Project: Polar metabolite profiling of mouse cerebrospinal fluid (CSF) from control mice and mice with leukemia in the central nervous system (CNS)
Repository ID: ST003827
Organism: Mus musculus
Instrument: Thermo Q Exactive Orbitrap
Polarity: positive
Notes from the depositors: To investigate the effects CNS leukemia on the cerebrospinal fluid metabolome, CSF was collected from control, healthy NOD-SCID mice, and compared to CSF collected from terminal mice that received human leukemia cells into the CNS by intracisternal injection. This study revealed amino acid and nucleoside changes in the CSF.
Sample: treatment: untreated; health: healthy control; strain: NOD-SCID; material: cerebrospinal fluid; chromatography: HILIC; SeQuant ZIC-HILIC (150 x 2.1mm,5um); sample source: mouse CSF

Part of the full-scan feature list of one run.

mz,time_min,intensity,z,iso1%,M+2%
365.173,8.31,5.5e6,1,18,-
256.044,8.31,3.5e6,1,13,-
140.118,8.31,3.1e6,-,-,-
279.118,8.34,1.1e7,1,11,-
287.183,8.34,6.3e6,2,30,-
166.053,8.34,5.2e6,1,6,-
181.097,8.36,7.2e6,1,11,-
360.212,8.44,2.0e7,1,17,2
225.048,8.44,5.9e6,1,9,-
203.066,8.47,2.5e8,1,7,1
185.055,8.47,8.4e7,1,7,-
137.034,8.47,2.0e7,1,6,-
235.092,8.47,1.6e7,1,9,-
167.045,8.49,3.3e7,1,7,-
102.055,8.49,2.3e7,-,-,-
155.045,8.49,9.4e6,1,8,-
187.071,8.49,4.4e6,-,-,-
276.143,8.49,3.9e6,1,12,-
139.050,8.49,3.3e6,-,-,-
180.086,8.52,1.0e7,1,5,-
214.071,8.55,2.9e7,1,9,-
178.071,8.55,7.9e6,1,7,-
90.091,8.55,7.2e6,-,-,-
321.165,8.55,5.2e6,1,13,-
259.092,8.55,3.5e6,1,12,-
217.081,8.57,5.4e7,1,9,-
236.076,8.57,7.7e6,1,10,-
293.097,8.57,3.8e6,-,-,-
278.086,8.57,3.4e6,-,-,-
295.113,8.60,1.3e7,1,10,-
238.092,8.60,1.2e7,1,8,-
234.097,8.60,5.2e6,-,-,-
232.081,8.60,4.2e6,-,-,-
277.102,8.60,3.3e6,-,-,-
248.076,8.60,3.2e6,-,-,-
219.097,8.63,1.8e7,1,10,-
204.086,8.63,8.8e6,1,8,-
282.117,8.63,4.5e6,1,12,-
190.071,8.63,4.1e6,-,-,-
186.076,8.63,4.1e6,-,-,-
203.102,8.63,3.3e6,-,-,-
189.087,8.63,3.2e6,-,-,-
185.092,8.65,3.4e7,1,9,-
104.070,8.65,2.2e7,-,-,-
167.081,8.65,9.5e6,1,10,-
188.091,8.65,3.6e6,-,-,-
206.102,8.68,7.7e6,1,11,7
194.102,8.68,7.1e6,-,-,-
84.044,8.68,3.8e6,-,-,-
221.113,8.68,3.5e6,-,-,-
102.055,8.71,3.7e7,1,5,-
250.091,8.71,1.1e7,1,10,-
212.055,8.71,8.8e6,1,11,-
246.144,8.71,7.4e6,1,11,-
248.112,8.71,4.5e6,1,11,-
191.102,8.71,4.3e6,-,-,-
192.086,8.71,3.9e6,-,-,-
280.102,8.71,3.4e6,-,-,-
192.050,8.73,5.9e7,1,6,1
212.095,8.73,3.9e7,-,-,-
90.055,8.73,2.0e7,-,-,-
202.034,8.73,6.7e6,-,-,-
220.081,8.73,5.6e6,-,-,-
164.055,8.73,5.6e6,-,-,-
296.097,8.73,3.4e6,-,-,-
132.077,8.76,8.4e8,-,-,-
189.123,8.76,2.1e7,1,10,-
172.096,8.76,5.5e6,-,-,-
120.065,8.84,8.7e7,1,4,1
125.076,8.84,1.4e7,-,-,-
711.068,8.84,1.0e7,1,8,-
74.060,8.84,7.6e6,-,-,-
292.102,8.84,7.0e6,-,-,-
332.094,8.84,6.5e6,1,11,-
709.071,8.84,4.8e6,-,-,-
132.083,8.84,4.4e6,-,-,-
255.144,8.84,3.9e6,1,17,-
213.098,8.84,3.2e6,-,-,-
156.077,8.86,1.3e8,1,7,-
110.071,8.86,1.6e7,1,6,-
310.112,8.86,1.4e7,1,13,-
713.065,8.86,1.2e7,1,10,84
132.071,8.86,1.1e7,-,-,-
274.091,8.86,7.7e6,1,18,-
717.059,8.86,6.1e6,-,-,-
446.052,8.86,5.0e6,-,-,-
338.049,8.86,4.8e6,-,-,-
132.117,8.86,4.0e6,-,-,-
144.982,8.86,4.0e6,-,-,-
444.055,8.86,3.7e6,-,-,-
340.046,8.86,3.7e6,-,-,-
252.107,8.86,3.5e6,-,-,-
499.056,8.86,3.3e6,-,-,-
132.077,8.89,1.7e9,1,0,-
133.080,8.89,6.9e7,1,1,-
165.088,8.89,6.5e7,-,-,-
133.073,8.89,1.6e7,1,6,-
114.066,8.89,1.3e7,1,6,-
118.079,8.89,1.0e7,-,-,-
266.086,8.89,3.2e6,1,23,-
90.055,8.92,5.9e7,1,3,-
258.109,8.92,4.4e7,1,8,2
441.162,8.92,4.2e7,1,23,3
132.071,8.92,1.1e7,-,-,-
215.066,8.92,7.0e6,1,8,-
129.066,8.92,4.8e6,-,-,-
132.037,8.92,4.2e6,-,-,-
159.076,8.92,3.2e6,-,-,-
212.139,8.94,4.6e7,1,11,-
233.076,8.94,3.7e7,1,8,-
111.055,8.94,3.7e6,-,-,-
132.066,9.02,1.1e7,-,-,-
217.129,9.02,6.7e6,1,11,-
309.128,9.05,3.5e7,1,11,2
336.089,9.05,1.5e7,1,10,4
194.066,9.05,1.0e7,1,10,-
268.102,9.05,9.1e6,1,11,-
333.086,9.05,6.8e6,1,15,-
208.081,9.05,5.5e6,-,-,-
291.118,9.05,3.8e6,-,-,-
162.076,9.07,1.4e7,-,-,-
247.092,9.07,8.2e6,1,9,-
144.065,9.07,6.6e6,-,-,-
224.076,9.07,6.1e6,1,8,-
84.044,9.10,6.7e6,-,-,-
362.228,9.10,3.5e6,2,38,-
101.071,9.15,1.1e7,-,-,-
144.065,9.15,7.8e6,-,-,-
134.117,9.15,7.1e6,1,6,-
162.076,9.18,1.6e7,-,-,-
147.069,9.18,4.8e6,-,-,-
130.044,9.18,3.7e6,-,-,-
126.055,9.21,5.7e6,-,-,-
146.081,9.21,5.5e6,-,-,-
125.071,9.21,4.2e6,1,9,-
84.044,9.26,4.1e7,1,4,-
101.071,9.26,1.6e7,1,5,-
147.081,9.26,3.8e6,-,-,-
147.076,9.29,9.2e8,1,6,1
130.050,9.29,7.1e8,1,0,1
131.053,9.29,3.7e7,1,10,-
171.076,9.29,3.3e7,1,9,-
148.073,9.31,6.7e6,1,6,-
130.045,9.31,5.0e6,-,-,-
126.022,9.37,1.4e7,1,1,5
74.096,9.45,3.5e7,-,-,-
230.149,9.45,5.1e6,1,13,-
90.055,9.45,4.2e6,-,-,-
261.144,9.45,3.1e6,1,11,-
144.065,9.47,1.4e7,1,6,-
180.086,9.53,1.8e7,1,6,-
162.076,9.55,6.9e7,1,6,1
263.087,9.55,1.6e7,1,10,-
227.113,9.55,1.1e7,1,10,-
191.066,9.55,3.3e6,-,-,-
256.092,9.60,5.5e6,1,10,-
190.071,9.60,4.6e6,1,7,-
344.217,9.60,3.3e6,1,19,-
74.096,9.63,3.5e7,-,-,-
106.050,9.66,1.1e7,1,3,-
294.081,9.71,3.1e6,1,13,-
384.114,9.74,5.0e6,1,14,-
159.076,9.76,9.7e6,-,-,-
136.060,9.79,9.0e6,-,-,-
436.264,9.79,5.8e6,1,19,-
198.051,9.79,3.6e6,-,-,-
176.103,9.87,2.4e7,1,7,-
159.076,9.87,2.1e7,1,8,-
154.074,9.87,1.1e7,-,-,-
241.129,9.92,2.3e7,1,10,1
156.077,9.92,2.1e7,1,7,-
136.060,9.92,1.5e7,1,5,12
355.011,9.92,4.3e6,1,12,55
277.139,9.95,8.2e6,1,11,-
293.097,9.95,7.8e6,1,11,-
315.079,9.95,3.6e6,1,11,-
184.073,9.98,3.0e7,1,5,-
204.086,9.98,4.8e6,1,8,-
92.070,10.00,3.3e6,-,-,-
328.123,10.03,4.9e6,1,14,-
321.092,10.03,3.4e6,1,13,18
508.072,10.08,8.4e6,1,18,10
505.069,10.08,4.2e6,1,19,10
74.096,10.11,3.4e7,-,-,-
277.055,10.11,1.1e7,1,12,2
322.112,10.11,4.6e6,1,14,-
232.129,10.16,8.9e6,1,10,-
200.055,10.16,6.9e6,1,9,-
205.082,10.19,1.0e7,1,8,-
166.071,10.27,3.0e8,1,5,1
212.043,10.27,2.4e7,1,6,1
120.065,10.27,1.2e7,1,5,-
310.112,10.27,3.8e6,1,13,-
276.118,10.30,3.9e7,1,11,-
132.077,10.30,1.0e7,-,-,-
111.092,10.30,4.6e6,-,-,-
203.102,10.30,3.1e6,-,-,-
102.055,10.32,1.4e7,-,-,-
224.076,10.37,6.4e6,1,8,4
309.128,10.40,6.1e6,1,11,-
